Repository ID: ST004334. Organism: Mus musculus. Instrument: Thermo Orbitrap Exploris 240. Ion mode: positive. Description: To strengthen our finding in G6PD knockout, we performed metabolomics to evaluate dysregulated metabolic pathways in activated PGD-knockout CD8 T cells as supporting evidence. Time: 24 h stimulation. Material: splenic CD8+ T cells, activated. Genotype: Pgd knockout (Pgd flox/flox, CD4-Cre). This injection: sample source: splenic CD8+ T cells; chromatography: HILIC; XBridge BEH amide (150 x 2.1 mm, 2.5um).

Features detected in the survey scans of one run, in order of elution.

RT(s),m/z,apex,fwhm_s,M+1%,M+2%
182,154.122,1.6e5,15,-,-
182,174.149,1.2e5,26,-,-
182,520.341,1.1e5,6,-,-
182,309.145,1.0e5,12,-,-
182,174.058,8.0e4,13,-,-
182,317.216,7.9e4,15,-,-
182,823.641,6.7e4,11,-,-
182,508.340,6.0e4,4,-,-
182,760.527,6.0e4,7,-,-
182,185.117,5.9e4,17,-,-
182,824.653,5.8e4,8,-,-
182,467.348,5.4e4,4,-,-
182,174.112,5.3e4,21,-,-
182,511.359,5.2e4,4,-,-
183,746.606,6.5e5,20,45,-
183,309.117,4.4e5,11,14,-
183,774.603,3.2e5,20,50,-
183,617.247,3.0e5,12,37,-
183,184.060,2.4e5,30,-,-
183,168.102,1.2e5,20,-,-
183,175.086,8.5e4,14,-,-
183,808.545,7.5e4,15,-,-
183,228.196,7.3e4,15,-,-
183,475.271,7.0e4,14,-,-
183,145.032,6.9e4,11,-,-
183,676.548,6.6e4,5,-,-
183,434.245,6.5e4,10,-,-
183,181.122,6.3e4,13,-,-
183,336.110,5.9e4,13,-,-
183,186.112,5.4e4,17,-,-
183,195.137,5.2e4,12,-,-
183,171.101,5.2e4,13,-,-
183,417.218,5.1e4,12,-,-
183,308.114,4.8e4,8,-,-
183,302.196,4.8e4,9,-,-
184,162.058,3.9e5,15,-,-
184,810.579,2.9e5,17,-,-
184,179.128,1.8e5,23,-,-
184,223.154,1.4e5,20,-,-
184,270.323,1.1e5,9,-,-
184,811.669,1.1e5,11,-,-
184,198.149,9.1e4,19,-,-
184,178.070,8.4e4,18,-,-
184,213.148,8.2e4,15,-,-
184,404.207,7.6e4,15,-,-
184,131.070,7.1e4,20,-,-
184,815.636,7.0e4,12,-,-
184,228.268,6.6e4,9,-,-
184,169.086,6.5e4,18,-,-
184,300.181,6.4e4,14,-,-
184,550.387,6.1e4,7,-,-
184,209.138,5.7e4,14,-,-
184,283.091,5.6e4,14,-,-
184,246.170,5.5e4,14,-,-
184,545.343,5.4e4,6,-,-
184,172.097,5.4e4,18,-,-
184,200.164,5.0e4,14,-,-
184,738.584,5.0e4,8,-,-
184,167.106,4.9e4,12,-,-
184,188.093,4.7e4,12,-,-
185,331.109,6.0e5,18,15,-
185,368.183,4.9e5,18,-,-
185,176.071,2.6e5,16,-,-
185,343.296,2.0e5,10,-,-
185,249.134,1.8e5,13,-,-
185,468.309,1.5e5,8,-,-
185,347.083,1.2e5,18,-,-
185,369.176,1.2e5,17,-,-
185,180.097,9.0e4,15,-,-
185,309.107,8.5e4,14,-,-
185,171.138,7.6e4,8,-,-
185,180.107,7.5e4,19,-,-
185,299.149,7.4e4,9,-,-
185,731.607,7.1e4,8,-,-
185,211.144,7.0e4,14,-,-
185,709.198,6.3e4,8,-,-
185,214.143,6.3e4,25,-,-
185,212.164,6.2e4,9,-,-
185,184.133,5.6e4,18,-,-
186,138.091,2.7e5,45,-,-
186,312.362,1.3e5,20,-,-
186,393.159,1.3e5,18,-,-
186,216.159,6.3e4,9,-,-
186,217.107,6.0e4,9,-,-
186,314.181,5.8e4,26,-,-
186,504.338,5.8e4,8,-,-
186,358.244,5.2e4,16,-,-
186,243.134,4.6e4,10,-,-
187,184.096,1.6e5,13,-,-
187,358.207,8.3e4,25,-,-
187,670.209,8.2e4,9,-,-
187,256.300,5.8e4,7,-,-
187,324.183,5.5e4,26,-,-
187,548.364,3.9e4,9,-,-
187,506.278,3.8e4,13,-,-
188,360.363,5.6e5,8,26,-
188,402.270,4.4e4,14,-,-
188,490.286,3.7e4,15,-,-
189,810.560,8.0e4,10,-,-
189,402.233,7.9e4,24,-,-
